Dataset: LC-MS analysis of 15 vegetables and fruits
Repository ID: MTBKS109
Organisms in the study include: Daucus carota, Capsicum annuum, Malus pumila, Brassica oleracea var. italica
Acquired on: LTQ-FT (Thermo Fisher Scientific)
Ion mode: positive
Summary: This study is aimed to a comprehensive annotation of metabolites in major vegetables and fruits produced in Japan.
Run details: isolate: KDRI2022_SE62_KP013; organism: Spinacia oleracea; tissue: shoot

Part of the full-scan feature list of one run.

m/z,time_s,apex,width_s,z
979.608,6250,2.1e4,19,-
642.530,6250,1.4e4,23,-
947.516,6254,1.8e5,24,1
581.399,6254,1.2e5,42,1
647.227,6254,7.6e4,15,1
967.413,6254,1.5e4,64,-
605.241,6257,1.5e5,19,1
940.601,6257,8.2e4,24,1
931.541,6257,7.4e4,24,1
441.322,6257,4.5e4,11,-
412.254,6257,1.6e4,99,-
621.272,6260,5.2e4,11,1
585.462,6260,4.2e4,14,-
423.310,6260,1.5e4,14,-
634.471,6262,1.8e4,23,-
1124.108,6267,1.4e4,33,-
565.405,6270,1.9e5,21,1
256.264,6270,6.5e4,18,1
632.464,6270,3.9e4,13,-
297.290,6270,3.8e4,23,-
568.548,6270,3.6e4,18,-
552.348,6270,1.8e4,29,-
628.505,6273,1.7e4,14,-
639.289,6280,3.9e4,9,-
815.217,6283,1.1e5,30,1
643.315,6283,6.2e4,15,1
878.284,6286,1.1e5,30,1
371.101,6286,3.6e4,30,1
903.281,6286,2.0e4,24,1
959.677,6286,1.8e4,38,-
690.423,6286,1.8e4,20,-
751.768,6286,1.4e4,36,-
623.294,6288,4.6e4,14,-
445.120,6288,3.1e4,24,1
540.448,6288,1.4e4,11,-
747.087,6294,2.5e4,20,-
1073.326,6294,1.4e4,14,-
1014.302,6294,1.4e4,114,-
282.279,6297,7.1e4,15,-
675.747,6297,3.4e4,18,-
615.790,6297,1.8e4,49,-
962.244,6300,2.2e4,9,-
